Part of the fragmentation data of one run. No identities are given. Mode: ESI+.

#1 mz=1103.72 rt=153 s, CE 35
Peak m/z;norm. int.
339.20;6
485.45;8
486.47;8
607.45;10
633.47;5
647.27;18
648.35;11
665.35;100
666.36;28
667.28;8
745.18;6
834.53;4
891.77;6
892.51;16
893.46;6
1043.44;26
1044.53;22
1083.58;16
1084.60;17
1085.71;4

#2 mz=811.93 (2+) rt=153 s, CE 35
Peak m/z;norm. int.
666.15;15
680.10;55
681.09;8
722.62;18
723.43;6
727.68;4
736.59;100
737.57;25
788.22;23
793.70;6
1065.48;7
1066.48;4
1164.56;19
1165.61;13
1166.71;4
1221.60;11
1222.72;4

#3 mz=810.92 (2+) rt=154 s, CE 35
Peak m/z;norm. int.
666.13;22
680.12;57
681.11;9
722.63;14
727.80;7
736.65;100
737.61;21
787.88;8
788.62;12
793.16;6
793.87;6
994.52;4
1065.54;7
1066.51;6
1164.57;20
1165.61;12
1166.74;5
1221.54;8
1222.56;7

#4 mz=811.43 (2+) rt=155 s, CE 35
Peak m/z;norm. int.
665.91;12
666.68;10
680.10;54
681.08;11
722.69;12
727.74;5
728.72;4
735.95;5
736.67;100
737.53;15
788.15;17
789.09;5
793.18;9
994.54;5
1065.54;9
1066.49;5
1164.61;15
1165.54;13
1166.60;4
1221.72;6
1222.76;4

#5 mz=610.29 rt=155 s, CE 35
Peak m/z;norm. int.
195.15;15
236.25;6
365.22;11
366.26;6
368.40;10
397.28;100
398.30;25
436.16;14
448.31;92
449.30;22
577.29;21
578.40;6

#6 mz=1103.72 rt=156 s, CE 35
Peak m/z;norm. int.
357.18;4
391.42;5
485.53;11
486.35;9
504.24;5
514.28;4
607.42;11
608.34;6
647.33;22
648.45;9
665.36;100
666.43;34
667.40;6
746.51;5
891.97;16
892.65;5
1043.34;30
1044.52;14
1045.45;8
1083.62;21
1084.61;18
1085.53;5

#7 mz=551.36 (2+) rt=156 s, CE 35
Peak m/z;norm. int.
210.30;13
228.23;4
324.25;78
325.27;20
389.97;11
390.90;5
438.37;13
494.98;8
495.60;5
632.25;12
633.36;4
649.34;5
650.24;6
666.45;6
720.38;10
760.22;4
778.28;100
779.39;47
780.46;8
859.20;11
860.35;11
874.10;5
988.40;18
989.39;7
990.45;6

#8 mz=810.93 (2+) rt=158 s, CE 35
Peak m/z;norm. int.
666.12;21
671.82;5
680.10;68
681.09;11
722.64;12
723.57;6
727.78;6
736.64;100
737.65;22
788.13;19
793.27;8
994.53;5
1065.47;10
1066.48;5
1164.57;20
1165.63;11
1166.69;5
1221.63;10
1222.60;5

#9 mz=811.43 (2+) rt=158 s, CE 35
Peak m/z;norm. int.
666.10;18
679.85;42
680.55;39
681.44;5
722.63;21
727.86;9
736.65;100
737.57;24
787.88;9
788.49;14
793.22;7
994.56;5
1065.44;7
1066.50;6
1164.56;20
1165.55;15
1166.63;6
1221.66;8
1222.70;5

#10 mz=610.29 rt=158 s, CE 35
Peak m/z;norm. int.
195.15;15
236.31;7
365.32;11
366.29;4
368.24;10
396.58;7
397.30;98
398.28;22
436.16;15
448.27;100
449.27;28
577.35;23
578.33;7
592.30;5

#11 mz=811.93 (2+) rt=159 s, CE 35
Peak m/z;norm. int.
666.14;16
680.13;60
681.10;10
722.67;14
723.69;5
727.69;6
736.68;100
737.61;23
788.16;15
789.00;5
793.74;7
1065.60;7
1066.59;5
1164.50;17
1165.56;13
1166.71;4
1221.70;9
1222.69;4

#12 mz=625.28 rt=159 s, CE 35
Peak m/z;norm. int.
195.23;5
381.40;7
382.26;6
395.40;11
396.46;4
411.39;9
413.26;65
414.31;6
593.36;18
594.36;4
607.34;100
608.38;31
609.48;8

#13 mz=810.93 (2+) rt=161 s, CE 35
Peak m/z;norm. int.
666.11;33
667.12;5
680.07;90
681.01;22
722.40;18
723.11;14
727.77;6
736.40;100
737.07;94
738.06;10
788.18;34
789.02;7
792.84;5
793.67;14
994.57;6
1065.59;17
1066.60;6
1164.51;32
1165.57;19
1166.72;5
1221.58;15
1222.60;9

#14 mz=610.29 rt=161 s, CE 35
Peak m/z;norm. int.
195.10;18
236.32;7
365.30;15
366.35;4
368.32;11
397.26;98
398.33;22
436.20;12
448.27;100
449.27;24
577.36;27
578.37;10

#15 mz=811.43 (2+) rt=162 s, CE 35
Peak m/z;norm. int.
308.24;4
665.94;13
666.58;10
679.81;44
680.42;37
681.15;21
722.58;15
723.43;5
727.74;7
736.35;82
737.16;100
788.18;23
788.96;8
793.22;10
794.15;8
994.50;5
995.57;4
1065.56;15
1066.54;6
1164.18;9
1164.79;19
1165.62;14
1166.62;9
1221.59;14
1222.70;8

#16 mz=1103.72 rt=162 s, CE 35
Peak m/z;norm. int.
339.25;9
485.32;8
486.28;11
598.55;5
607.43;12
608.50;4
632.39;5
647.30;17
648.36;8
665.36;100
666.31;38
667.34;10
835.47;6
892.28;26
1043.42;32
1044.52;23
1045.57;7
1083.55;18
1084.75;14

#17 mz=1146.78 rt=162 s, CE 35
Peak m/z;norm. int.
1043.51;7
1083.60;4
1101.45;100
1102.68;15

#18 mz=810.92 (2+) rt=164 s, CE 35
Peak m/z;norm. int.
308.38;4
666.12;31
680.10;92
681.07;19
682.18;4
722.63;22
723.52;6
727.68;7
728.47;5
736.36;90
737.11;100
737.99;9
788.20;30
793.62;12
994.47;10
995.41;5
1065.56;11
1066.60;7
1164.50;33
1165.62;17
1166.55;6
1221.66;17
1222.53;7

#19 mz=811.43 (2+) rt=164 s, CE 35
Peak m/z;norm. int.
666.14;13
667.23;5
679.83;38
680.63;33
722.59;11
727.73;6
736.62;100
737.56;28
787.96;12
788.67;10
793.63;6
994.45;5
1065.53;7
1066.54;4
1164.55;16
1165.61;11
1221.55;8
1222.55;5

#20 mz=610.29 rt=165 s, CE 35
Peak m/z;norm. int.
195.14;14
236.17;8
365.25;13
366.27;4
368.37;9
397.26;100
398.26;21
436.23;11
448.30;93
449.29;23
450.22;5
577.28;24
578.32;8

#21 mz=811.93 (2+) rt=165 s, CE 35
Peak m/z;norm. int.
308.29;4
665.87;12
666.67;11
680.16;95
681.10;18
722.37;12
723.11;12
727.66;6
736.37;85
737.08;100
738.05;8
788.15;29
789.05;9
793.25;10
794.11;6
994.54;7
1065.51;10
1066.50;8
1164.57;30
1165.54;15
1166.54;5
1221.64;12
1222.65;9

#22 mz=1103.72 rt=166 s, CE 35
Peak m/z;norm. int.
339.21;7
485.32;17
486.29;12
487.48;6
598.01;4
607.31;15
608.35;8
632.43;7
633.46;5
647.45;29
648.33;6
649.41;6
665.31;100
666.40;46
667.50;11
712.61;4
745.39;5
835.44;5
859.64;6
891.27;7
892.38;10
893.51;13
1043.44;37
1044.49;19
1045.40;8
1083.63;17
1084.82;17

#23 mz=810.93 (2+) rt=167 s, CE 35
Peak m/z;norm. int.
308.26;6
666.15;26
667.01;10
680.16;100
681.10;16
722.69;27
723.67;5
727.72;7
728.52;5
736.39;99
737.16;75
738.09;7
788.11;22
789.07;6
792.87;4
793.74;9
994.51;9
995.55;4
1065.58;11
1066.68;6
1164.57;28
1165.62;18
1166.54;6
1221.62;17
1222.59;8

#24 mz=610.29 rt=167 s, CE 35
Peak m/z;norm. int.
195.18;14
236.22;9
365.19;11
366.39;5
368.22;10
397.26;100
398.32;24
436.15;11
448.31;95
449.32;23
577.30;19
578.33;10

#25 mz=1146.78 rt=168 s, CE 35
Peak m/z;norm. int.
1101.48;100
1102.49;5

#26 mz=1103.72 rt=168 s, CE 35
Peak m/z;norm. int.
339.32;7
485.50;8
486.47;13
607.46;7
632.39;7
647.39;23
648.45;9
665.35;100
666.40;38
667.42;4
834.64;7
874.79;4
892.36;12
893.43;10
1043.44;38
1044.54;19
1045.51;9
1083.73;25
1084.75;10
1085.63;6

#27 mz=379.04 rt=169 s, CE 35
Peak m/z;norm. int.
309.99;100
310.96;13
312.00;28

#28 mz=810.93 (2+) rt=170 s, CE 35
Peak m/z;norm. int.
308.25;5
666.08;14
680.07;65
681.03;13
722.65;15
723.53;5
727.76;5
736.63;100
737.63;19
788.22;13
793.68;9
994.58;4
1065.54;8
1066.58;5
1164.53;20
1165.56;13
1166.56;4
1221.72;8
1222.70;7

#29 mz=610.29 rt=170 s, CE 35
Peak m/z;norm. int.
195.13;21
236.17;6
365.22;17
366.40;5
368.35;11
396.61;11
397.31;100
398.32;25
399.34;5
436.20;16
448.31;95
449.27;23
450.40;4
577.25;21
578.36;9
592.25;4

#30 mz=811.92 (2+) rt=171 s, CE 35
Peak m/z;norm. int.
666.15;9
680.16;48
681.13;10
722.71;15
723.59;5
736.61;100
737.57;17
788.19;14
793.57;5
1065.57;6
1164.58;16
1165.55;9
1221.58;5
1222.57;5

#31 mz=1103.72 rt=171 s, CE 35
Peak m/z;norm. int.
392.30;4
485.34;13
486.22;11
504.44;5
514.35;5
536.24;4
598.38;5
607.32;12
632.49;5
647.37;19
648.41;13
665.32;100
666.34;38
667.45;8
834.24;9
859.44;4
891.52;5
892.41;15
893.44;6
1043.52;38
1044.49;19
1083.63;26
1084.67;19

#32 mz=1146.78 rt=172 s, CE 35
Peak m/z;norm. int.
665.69;5
811.94;4
1043.45;7
1101.46;100
1102.37;17

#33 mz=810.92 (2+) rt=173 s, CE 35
Peak m/z;norm. int.
308.28;5
538.46;4
666.10;30
667.06;4
680.06;100
681.02;19
722.42;18
723.18;12
727.62;7
728.39;5
736.41;90
737.06;96
737.95;7
787.90;14
788.61;19
793.16;8
793.80;5
994.53;8
1065.52;14
1066.49;8
1164.58;33
1165.60;16
1166.61;4
1221.55;15
1222.56;11

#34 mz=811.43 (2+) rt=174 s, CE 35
Peak m/z;norm. int.
308.22;4
666.25;19
680.11;84
681.03;18
722.69;27
723.69;5
728.28;6
736.45;100
737.12;79
738.27;7
788.18;22
789.02;6
792.83;5
793.60;11
994.59;4
1065.52;10
1066.56;6
1164.56;26
1165.55;18
1166.63;5
1221.65;11
1222.65;6

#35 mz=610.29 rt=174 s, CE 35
Peak m/z;norm. int.
195.16;17
236.26;7
365.28;11
368.22;13
395.32;5
396.42;7
397.30;98
398.33;25
399.39;4
436.23;16
448.23;100
449.27;25
577.39;26
578.47;7

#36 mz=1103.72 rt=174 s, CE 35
Peak m/z;norm. int.
339.40;4
485.34;13
486.39;11
504.27;8
514.27;6
598.45;4
607.51;9
632.38;6
633.39;4
647.36;18
648.26;7
665.35;100
666.42;44
667.41;11
834.38;9
859.45;4
891.60;5
892.38;11
893.51;5
1043.47;32
1044.42;21
1045.43;8
1083.71;22
1084.69;16

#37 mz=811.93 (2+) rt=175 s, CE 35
Peak m/z;norm. int.
666.17;16
667.07;4
679.86;34
680.61;32
722.69;12
736.64;100
737.62;26
788.12;16
788.94;7
793.34;7
994.59;6
1065.51;10
1066.56;4
1164.62;16
1165.60;10
1221.62;8
1222.65;6

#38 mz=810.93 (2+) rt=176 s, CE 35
Peak m/z;norm. int.
666.07;18
680.11;73
681.17;9
722.67;17
727.77;6
736.62;100
737.57;21
788.25;20
793.10;5
794.13;6
1065.47;9
1066.55;4
1164.55;21
1165.53;9
1166.65;5
1221.57;11
1222.65;8

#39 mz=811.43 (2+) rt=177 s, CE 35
Peak m/z;norm. int.
308.29;6
538.37;5
666.09;31
667.11;5
680.09;89
681.08;22
722.60;29
723.61;6
727.81;11
728.62;4
736.39;100
737.08;86
738.13;8
788.12;28
789.03;9
792.86;7
793.71;9
994.54;7
1065.55;15
1066.53;10
1164.52;29
1165.62;21
1166.76;8
1221.70;13
1222.72;11

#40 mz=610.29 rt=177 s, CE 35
Peak m/z;norm. int.
174.18;4
195.18;15
236.35;7
365.25;11
366.28;4
368.39;9
397.24;100
398.38;25
436.31;14
448.26;100
449.30;25
450.23;4
577.37;27
578.34;9
592.34;4

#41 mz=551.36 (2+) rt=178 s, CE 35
Peak m/z;norm. int.
183.30;4
210.20;14
211.13;8
324.36;76
325.47;14
389.91;9
438.32;7
439.31;4
446.81;5
494.97;10
500.21;5
569.44;4
632.23;12
720.18;6
721.50;6
760.47;8
778.28;100
779.44;39
780.32;13
859.61;5
988.43;34
989.24;6

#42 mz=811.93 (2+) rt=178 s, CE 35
Peak m/z;norm. int.
666.07;17
679.84;32
680.57;33
681.74;6
722.63;13
728.14;5
736.63;100
737.63;22
788.24;17
793.66;7
994.53;4
1065.58;7
1066.60;5
1164.53;18
1165.58;12
1221.64;7
1222.68;6

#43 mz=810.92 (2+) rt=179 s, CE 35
Peak m/z;norm. int.
666.20;18
667.07;4
680.11;59
681.10;11
722.65;17
727.76;6
736.67;100
737.61;19
787.90;9
788.72;7
793.62;8
994.52;5
1065.53;11
1066.55;4
1164.55;20
1165.57;10
1166.59;4
1221.58;9
1222.61;6

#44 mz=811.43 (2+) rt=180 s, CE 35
Peak m/z;norm. int.
666.15;16
680.10;57
681.11;11
722.60;16
727.69;7
736.65;100
737.62;16
788.25;15
793.60;9
994.57;5
1065.43;9
1066.57;5
1164.57;17
1165.56;11
1166.69;4
1221.68;7
1222.68;5

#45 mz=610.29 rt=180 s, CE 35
Peak m/z;norm. int.
195.04;12
236.27;8
365.21;16
368.20;14
397.22;100
398.25;25
436.18;12
448.25;99
449.29;26
450.33;4
577.28;22
578.42;9

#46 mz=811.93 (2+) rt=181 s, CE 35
Peak m/z;norm. int.
308.24;6
665.87;12
666.64;13
671.92;5
680.06;83
680.98;26
722.63;20
723.54;10
727.55;5
728.41;7
736.37;100
737.11;90
738.08;5
780.36;4
788.09;29
789.07;8
793.25;13
794.08;6
994.59;11
1065.54;16
1066.61;6
1164.56;31
1165.51;19
1166.55;6
1221.65;13
1222.58;6

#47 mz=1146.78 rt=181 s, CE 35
Peak m/z;norm. int.
665.48;7
1083.66;4
1101.42;100
1102.48;11

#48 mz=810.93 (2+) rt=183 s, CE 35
Peak m/z;norm. int.
666.10;29
666.90;8
680.08;93
680.99;21
722.68;25
723.57;6
727.74;6
728.56;7
736.40;84
737.06;100
738.13;9
788.10;20
788.95;9
792.78;5
793.65;10
994.40;6
995.49;4
1065.58;11
1066.65;5
1164.56;24
1165.59;16
1166.78;5
1221.57;14
1222.58;12

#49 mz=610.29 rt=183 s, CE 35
Peak m/z;norm. int.
195.20;18
224.31;5
236.14;8
365.27;12
366.30;5
368.25;11
396.60;8
397.29;96
398.32;25
399.29;4
436.13;12
448.28;100
449.26;24
577.29;23
578.39;5

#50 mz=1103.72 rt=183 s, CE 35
Peak m/z;norm. int.
339.19;6
391.25;5
485.31;12
486.29;11
487.32;6
536.41;4
607.62;6
608.49;6
632.44;6
647.19;17
648.43;11
665.38;100
666.38;37
667.24;7
835.48;4
859.45;6
891.33;4
892.34;13
893.35;5
1043.44;40
1044.43;25
1045.35;6
1083.62;28
1084.76;13
1085.70;8

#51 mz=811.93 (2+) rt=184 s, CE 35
Peak m/z;norm. int.
308.24;6
439.19;4
657.98;4
665.85;8
666.62;13
671.36;5
679.84;48
680.56;67
722.70;33
723.72;6
727.57;8
728.70;5
736.38;100
737.08;92
737.93;14
788.19;28
789.10;10
793.32;9
794.09;10
994.62;7
995.53;4
1065.48;12
1066.53;7
1164.64;32
1165.62;16
1166.66;6
1221.65;13
1222.64;10

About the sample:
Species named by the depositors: Solanum melongena
MS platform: LTQ-FT (Thermo Fisher Scientific)
Run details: cultivar: Senryounigou; organism: Solanum melongena; tissue: peel of fruit
Project: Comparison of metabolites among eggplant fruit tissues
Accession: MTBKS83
